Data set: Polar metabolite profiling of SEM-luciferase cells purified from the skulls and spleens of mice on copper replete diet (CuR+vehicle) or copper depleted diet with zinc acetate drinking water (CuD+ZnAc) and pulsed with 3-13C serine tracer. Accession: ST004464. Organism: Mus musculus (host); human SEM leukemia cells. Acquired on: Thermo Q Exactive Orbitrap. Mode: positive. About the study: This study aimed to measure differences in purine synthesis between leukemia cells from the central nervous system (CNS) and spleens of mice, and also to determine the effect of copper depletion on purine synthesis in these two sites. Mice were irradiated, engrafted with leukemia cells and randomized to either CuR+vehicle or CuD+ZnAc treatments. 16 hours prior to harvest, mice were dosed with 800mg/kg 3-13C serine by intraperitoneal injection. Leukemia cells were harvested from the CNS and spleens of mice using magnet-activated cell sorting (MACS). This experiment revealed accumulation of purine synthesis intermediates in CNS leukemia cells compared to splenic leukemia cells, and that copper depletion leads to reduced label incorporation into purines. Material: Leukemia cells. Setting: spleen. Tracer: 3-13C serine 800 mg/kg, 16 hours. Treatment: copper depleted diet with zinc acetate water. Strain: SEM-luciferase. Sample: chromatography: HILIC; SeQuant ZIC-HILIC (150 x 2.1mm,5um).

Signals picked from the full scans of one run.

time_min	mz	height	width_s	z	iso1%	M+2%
12.24	429.001	9.8e4	15	-	-	-
12.24	296.034	8.8e4	45	-	-	-
12.24	140.070	7.3e4	22	-	-	-
12.24	415.367	7.1e4	14	-	-	-
12.24	156.065	6.7e4	136	-	-	-
12.24	130.086	6.6e4	11	-	-	-
12.24	485.024	6.6e4	14	-	-	-
12.24	260.178	6.1e4	19	-	-	-
12.24	446.359	5.6e4	36	-	-	-
12.24	112.112	5.3e4	9	-	-	-
12.26	228.155	6.2e4	12	-	-	-
12.26	519.227	5.8e4	14	-	-	-
12.28	407.021	6.6e5	15	-	-	-
12.28	415.251	9.8e4	50	-	-	-
12.28	512.382	6.5e4	83	-	-	-
12.28	736.509	5.4e4	13	-	-	-
12.28	158.044	5.2e4	8	-	-	-
12.30	621.284	1.0e5	35	-	-	-
12.30	369.230	8.8e4	22	-	-	-
12.30	367.032	8.6e4	16	-	-	-
12.30	621.535	8.2e4	23	-	-	-
12.30	709.484	8.2e4	56	-	-	-
12.30	710.477	6.8e4	7	-	-	-
12.30	542.082	6.3e4	11	-	-	-
12.30	796.510	5.5e4	13	-	-	-
12.30	267.076	5.3e4	26	-	-	-
12.30	71.939	5.2e4	16	-	-	-
12.32	238.175	5.8e4	20	-	-	-
12.32	421.313	5.7e4	7	-	-	-
12.32	181.033	5.5e4	12	-	-	-
12.38	535.973	8.2e4	25	-	-	-
12.38	148.096	6.3e4	42	-	-	-
12.38	162.091	5.5e4	43	-	-	-
12.40	189.159	3.8e5	23	-	-	-
12.40	584.104	7.0e4	28	-	-	-
12.40	198.000	5.9e4	12	-	-	-
12.40	150.054	5.2e4	20	-	-	-
12.42	119.085	1.7e5	13	-	-	-
12.42	312.264	8.6e4	214	-	-	-
12.42	165.113	8.0e4	108	-	-	-
